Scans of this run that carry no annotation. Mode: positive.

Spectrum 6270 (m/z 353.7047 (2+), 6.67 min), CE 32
# MAJOR
287.1858 / 287.6878 / 353.7046
# MODERATE
84.0813 / 110.0715 / 255.1782 / 264.1841 / 278.1796 / 344.6995 / 345.2018

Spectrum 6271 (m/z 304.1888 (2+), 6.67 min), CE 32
# MAJOR
252.1632 / 263.1740 / 272.1801 / 272.6786 / 281.1852 / 295.1810 / 304.1902
# MODERATE
84.0445 / 249.1780 / 249.6692

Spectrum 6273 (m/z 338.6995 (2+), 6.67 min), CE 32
# MAJOR
287.1862 / 287.6868 / 338.6982
# MODERATE
110.0714 / 130.0502 / 255.1780 / 264.1830 / 278.1790 / 320.1492 / 329.6948

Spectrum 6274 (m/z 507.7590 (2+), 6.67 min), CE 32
# MAJOR
110.0715 / 156.0771 / 461.2836
# MODERATE
84.0445 / 84.0808 / 86.0966 / 129.1021 / 201.1233 / 462.2925 / 463.3283

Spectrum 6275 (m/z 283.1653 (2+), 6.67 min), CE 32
# MAJOR
81.0703 / 110.0715 / 156.0770 / 195.0882 / 213.0977 / 224.0959 / 256.1498 / 265.1548 / 285.0092 / 301.0596

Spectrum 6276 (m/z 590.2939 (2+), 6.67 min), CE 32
# MAJOR
84.0809 / 110.0717 / 129.1025 / 590.2959
# MODERATE
84.0445 / 86.0966 / 101.0711 / 240.1352 / 491.2763 / 790.3895

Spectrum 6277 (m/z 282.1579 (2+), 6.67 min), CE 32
# MAJOR
223.0942
# MODERATE
86.0963 / 156.0762 / 213.0980 / 288.2024 / 300.0607
# MINOR
107.0099 / 110.0708 / 230.1391 / 236.1637

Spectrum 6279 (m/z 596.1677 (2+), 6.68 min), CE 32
# MAJOR
84.0446 / 84.0809 / 86.0965 / 110.0715 / 129.1023 / 136.0759 / 235.1461 / 596.1619 / 714.0243
# MODERATE
714.3557

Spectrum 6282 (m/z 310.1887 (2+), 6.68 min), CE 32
# MAJOR
110.0720 / 130.0500 / 136.0758 / 147.0768 / 156.0775 / 287.1778
# MODERATE
81.0700 / 264.1801 / 278.1809 / 286.6800

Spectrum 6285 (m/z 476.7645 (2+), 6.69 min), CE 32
# MAJOR
86.0965 / 156.0769
# MODERATE
101.0710 / 110.0714 / 143.1178 / 171.1125 / 269.1610 / 476.7643 / 782.4228 / 839.4412

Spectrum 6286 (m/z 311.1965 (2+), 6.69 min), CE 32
# MAJOR
256.1859 / 265.1910 / 288.1938 / 311.1971
# MODERATE
110.0715 / 256.6849 / 279.1883 / 279.6876 / 288.6950 / 302.1913

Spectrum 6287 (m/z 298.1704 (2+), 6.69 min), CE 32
# MAJOR
271.1547 / 280.1600 / 280.6634 / 289.1649 / 300.0623
# MODERATE
81.0698 / 114.1029 / 282.0525 / 284.0282 / 289.6689

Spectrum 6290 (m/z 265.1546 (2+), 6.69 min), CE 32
# MAJOR
110.0715 / 156.0769 / 213.0984
# MODERATE
159.1174 / 167.0921 / 195.0876 / 201.1279 / 216.1183 / 265.1570 / 299.2027

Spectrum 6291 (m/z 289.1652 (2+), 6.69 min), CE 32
# MAJOR
81.0703 / 110.0714 / 240.1545 / 265.6735 / 266.1729 / 271.1540 / 272.6208 / 280.1615 / 289.1635
# MODERATE
273.1211

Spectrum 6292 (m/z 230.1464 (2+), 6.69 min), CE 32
# MAJOR
86.0970 / 116.0717 / 184.1709 / 221.1409 / 230.1430
# MODERATE
84.0809 / 87.1012 / 117.0749 / 156.0803 / 212.1370

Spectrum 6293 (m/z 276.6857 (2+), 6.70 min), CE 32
# MAJOR
235.6729 / 258.6752 / 267.6805 / 268.1810
# MODERATE
84.0809 / 200.6326 / 223.6360 / 230.1371 / 236.1724 / 259.1817

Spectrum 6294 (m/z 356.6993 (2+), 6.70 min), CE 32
# MAJOR
110.0710 / 304.6798 / 305.1839 / 327.6829 / 328.1874 / 356.6974
# MODERATE
272.6737 / 273.1770 / 295.6758 / 296.1794

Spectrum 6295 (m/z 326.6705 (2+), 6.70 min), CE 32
# MAJOR
84.0804 / 98.9846 / 110.0714 / 137.0458 / 285.6571 / 294.6656 / 304.1794 / 308.6696 / 317.6745 / 318.1805

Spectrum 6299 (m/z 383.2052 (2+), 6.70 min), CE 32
# MAJOR
81.0700 / 99.0806 / 325.1622 / 374.2029 / 383.2063
# MODERATE
70.0654 / 84.0445 / 110.0710 / 175.1195 / 649.3165

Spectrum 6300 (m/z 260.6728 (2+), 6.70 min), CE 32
# MAJOR
85.0285
# MODERATE
60.0812 / 99.0806 / 201.1122
# MINOR
86.0314 / 144.1021

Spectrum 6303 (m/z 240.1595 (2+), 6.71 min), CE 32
# MAJOR
200.1540 / 222.1494 / 231.1543
# MODERATE
84.0808 / 144.1102 / 165.1156 / 173.1135 / 199.1466 / 200.6555 / 222.6497

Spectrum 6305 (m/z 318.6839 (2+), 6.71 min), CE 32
# MAJOR
110.0717 / 309.6788 / 310.1789 / 318.6839
# MODERATE
70.0653 / 156.0776 / 176.1079 / 202.8745 / 218.8696 / 300.6736

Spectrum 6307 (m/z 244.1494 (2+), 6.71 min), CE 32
# MAJOR
171.6064 / 235.1443 / 244.1497
# MODERATE
87.0792 / 119.0687 / 156.1149 / 184.1114 / 226.0685 / 226.1384 / 235.6464

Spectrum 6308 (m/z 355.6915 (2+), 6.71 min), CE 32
# MAJOR
110.0717 / 304.1782 / 327.1797 / 355.6925
# MODERATE
74.0600 / 295.1701 / 304.6801 / 327.6830 / 332.6919 / 346.6889

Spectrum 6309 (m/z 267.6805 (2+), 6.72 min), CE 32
# MAJOR
84.0814 / 120.0812 / 136.0771 / 200.6332 / 222.1122 / 235.6731 / 236.1697 / 244.6767 / 258.6744 / 267.6804

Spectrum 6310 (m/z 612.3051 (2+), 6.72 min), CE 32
# MAJOR
86.0965 / 101.0710 / 110.0715 / 201.1237 / 734.7289 / 735.0618
# MODERATE
129.1023 / 132.1021 / 692.0424 / 735.3924

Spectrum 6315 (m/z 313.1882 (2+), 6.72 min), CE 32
# MAJOR
299.0617
# MODERATE
91.0543 / 149.0221 / 265.1669 / 271.1681 / 271.6677 / 281.0522 / 283.0299 / 289.7008 / 304.6820

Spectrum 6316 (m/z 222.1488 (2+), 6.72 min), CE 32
# MAJOR
225.0430
# MODERATE
207.0326 / 227.0219
# MINOR
84.0812 / 136.0765 / 138.0552 / 144.1101 / 166.1062 / 200.1552 / 209.0131

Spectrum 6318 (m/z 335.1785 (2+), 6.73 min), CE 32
# MAJOR
72.0809 / 110.0712 / 136.0756 / 156.0766 / 192.1033 / 261.0596 / 312.1721 / 326.1747
# MODERATE
147.0443 / 317.2127

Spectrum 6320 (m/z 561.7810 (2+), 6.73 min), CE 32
# MAJOR
110.0714 / 156.0767 / 212.1395 / 240.1344 / 561.7822 / 883.4281
# MODERATE
113.0709 / 532.2690 / 669.3336 / 784.3589

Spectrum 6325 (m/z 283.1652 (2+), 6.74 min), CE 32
# MAJOR
81.0703 / 99.0803 / 156.0766 / 209.0780 / 251.6682 / 265.1566 / 273.6682 / 274.6715 / 285.0089 / 301.0595

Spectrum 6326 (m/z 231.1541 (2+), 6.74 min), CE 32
# MAJOR
84.0807 / 144.1103 / 200.1542 / 222.1492
# MODERATE
55.0543 / 166.1049 / 173.1145 / 200.6552 / 217.0341 / 222.6502

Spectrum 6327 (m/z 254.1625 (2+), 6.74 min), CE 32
# MAJOR
214.1568 / 236.1523 / 245.1573
# MODERATE
81.0700 / 114.1035 / 158.1141 / 167.1186 / 223.1627 / 236.6540 / 245.6589

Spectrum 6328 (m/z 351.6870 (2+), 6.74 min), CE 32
# MAJOR
72.0809 / 86.0965 / 133.0610 / 259.0928
# MODERATE
87.0554 / 102.0552 / 231.0978 / 241.0816 / 354.1669 / 372.1738

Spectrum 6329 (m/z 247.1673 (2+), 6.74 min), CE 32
# MAJOR
190.1404 / 199.1463 / 199.6477
# MODERATE
84.0810 / 93.0702 / 164.1079 / 184.9128 / 232.9277 / 306.2040 / 351.2267

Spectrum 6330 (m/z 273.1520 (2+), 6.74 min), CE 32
# MAJOR
81.0699 / 99.0806 / 110.0714 / 156.0768 / 202.9126 / 255.1409 / 258.9011 / 264.1474 / 429.2155
# MODERATE
213.0998

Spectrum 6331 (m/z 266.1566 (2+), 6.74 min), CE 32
# MAJOR
84.0807 / 95.0856 / 234.1487 / 243.1545
# MODERATE
55.0550 / 67.0544 / 193.1126 / 234.6531 / 237.9095 / 243.6575

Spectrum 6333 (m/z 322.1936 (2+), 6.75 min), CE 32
# MAJOR
84.0812 / 110.0719 / 156.0787 / 218.8692 / 265.1691 / 271.1687 / 271.6715 / 272.1775 / 275.1295 / 286.1738

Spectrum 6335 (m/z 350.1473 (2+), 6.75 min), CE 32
# MAJOR
72.0814 / 84.0811 / 149.0960 / 292.6198 / 328.1324 / 332.2216
# MODERATE
110.0716 / 112.1116 / 328.6316 / 338.5620

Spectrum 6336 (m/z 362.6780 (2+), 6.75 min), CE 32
# MAJOR
120.0810 / 249.1236
# MODERATE
72.0810 / 86.0965 / 121.0848 / 130.0501 / 133.0619 / 243.1344 / 250.1272 / 254.1107

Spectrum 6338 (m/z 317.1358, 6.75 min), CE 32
# MAJOR
317.1359
# MINOR
84.0449 / 84.0803 / 110.0714 / 156.0761 / 221.1030 / 248.1142 / 249.0970 / 267.1082 / 297.1830

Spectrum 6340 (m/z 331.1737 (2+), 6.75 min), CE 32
# MAJOR
72.0809 / 84.0810 / 110.0718 / 213.0964
# MODERATE
98.9844 / 156.0777 / 237.1375 / 308.6880 / 313.6838 / 545.2962

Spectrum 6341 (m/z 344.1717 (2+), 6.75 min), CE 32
# MAJOR
72.0803 / 84.0811 / 110.0719 / 156.0772 / 226.1565 / 235.1608 / 258.1652 / 267.1692 / 315.8854
# MODERATE
235.6618

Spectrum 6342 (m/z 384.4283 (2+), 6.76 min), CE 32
# MAJOR
70.0656 / 81.0699 / 84.0443 / 84.0812 / 99.0807 / 110.0717 / 175.1207 / 322.9506 / 326.1709 / 368.4160

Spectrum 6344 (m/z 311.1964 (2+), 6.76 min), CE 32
# MAJOR
110.0710 / 256.1888 / 265.1923 / 288.1934
# MODERATE
130.0497 / 265.6936 / 279.1885 / 287.6861 / 288.6965 / 296.9140

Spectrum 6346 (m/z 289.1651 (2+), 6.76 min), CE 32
# MAJOR
84.0809 / 240.1551 / 272.6204 / 280.1690
# MODERATE
81.0701 / 110.0717 / 156.0770 / 271.1599 / 273.1207 / 280.6763

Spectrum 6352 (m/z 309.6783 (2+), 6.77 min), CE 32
# MAJOR
110.0715 / 130.0503 / 204.6360 / 286.6754 / 309.6786
# MODERATE
84.0446 / 156.0768 / 287.1778 / 300.1563 / 334.2368

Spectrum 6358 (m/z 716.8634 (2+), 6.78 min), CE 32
# MAJOR
136.0759
# MODERATE
101.0711 / 102.0552 / 110.0715 / 129.1019 / 147.0767 / 235.1447 / 320.1248 / 785.6416 / 785.9037

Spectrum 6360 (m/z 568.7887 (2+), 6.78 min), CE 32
# MAJOR
110.0716 / 156.0768 / 212.1398 / 240.1354 / 568.7886 / 897.4447
# MODERATE
84.0445 / 86.0965 / 113.0712 / 798.3781

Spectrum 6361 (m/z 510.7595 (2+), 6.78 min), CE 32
# MAJOR
84.0446 / 86.0965 / 110.0716 / 201.1236 / 217.1332 / 416.2628 / 438.7327 / 632.3331
# MODERATE
84.0806 / 439.2311

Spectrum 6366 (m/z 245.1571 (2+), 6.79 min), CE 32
# MAJOR
70.0655 / 120.0808 / 214.1579 / 236.1518
# MODERATE
86.0966 / 113.0346 / 158.1133 / 180.1065 / 183.9124 / 236.6526

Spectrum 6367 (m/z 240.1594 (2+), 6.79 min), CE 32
# MAJOR
200.1548 / 222.1495
# MODERATE
84.0807 / 173.1134 / 181.9169 / 199.1471 / 200.6581 / 222.6519 / 226.0464 / 231.1552

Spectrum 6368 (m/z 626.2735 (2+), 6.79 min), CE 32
# MAJOR
110.0715 / 201.1235
# MODERATE
101.0711 / 129.1020 / 132.1019 / 136.0761 / 209.1396 / 752.3884 / 752.7219 / 753.0565

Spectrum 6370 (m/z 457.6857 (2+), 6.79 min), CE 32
# MAJOR
110.0714 / 201.1235
# MODERATE
86.0965 / 88.0394 / 141.1023 / 156.1020 / 229.1185 / 253.0931 / 482.1626 / 686.2532

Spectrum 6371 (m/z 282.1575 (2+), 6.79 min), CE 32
# MAJOR
110.0714 / 156.0770 / 195.0863 / 213.0981 / 264.1489 / 288.2029 / 297.1859 / 300.0621 / 315.1953
# MODERATE
167.0920

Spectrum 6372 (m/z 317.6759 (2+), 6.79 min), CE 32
# MAJOR
110.0714 / 156.0768 / 221.1033 / 249.0990 / 267.1085 / 290.6596 / 291.1560 / 297.1856 / 299.6649 / 315.1948

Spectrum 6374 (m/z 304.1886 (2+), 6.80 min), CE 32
# MAJOR
249.1779 / 272.1808 / 281.1860 / 304.1890
# MODERATE
110.0716 / 249.6799 / 258.1839 / 272.6809 / 281.6870 / 295.1829

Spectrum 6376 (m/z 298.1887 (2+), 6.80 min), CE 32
# MAJOR
227.6566 / 300.0623
# MODERATE
87.0555 / 213.6603 / 228.1592 / 241.6525 / 282.0539 / 284.0317 / 301.0598 / 481.3277

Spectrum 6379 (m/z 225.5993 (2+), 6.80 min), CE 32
# MAJOR
187.5746 / 196.5779 / 207.0350 / 209.0291 / 228.0426 / 229.0150
# MODERATE
84.9595 / 86.0964 / 183.0150 / 210.9512

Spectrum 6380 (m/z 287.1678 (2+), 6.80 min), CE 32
# MAJOR
84.0809 / 258.1478 / 287.1663
# MODERATE
81.0694 / 130.0498 / 220.8831 / 234.6455 / 258.6489 / 278.1637 / 445.2349

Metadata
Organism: Homo sapiens
MS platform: Thermo Q Exactive HF-X Orbitrap
Sample: birth outcome: Not-live birth; material: seminal plasma; clinical group: low semen quality; seminal quality: LSQ; chromatography: Reversed phase; Acquity UPLC HSS T3 C18 (100 x 2.1mm, 1.8um)
Study: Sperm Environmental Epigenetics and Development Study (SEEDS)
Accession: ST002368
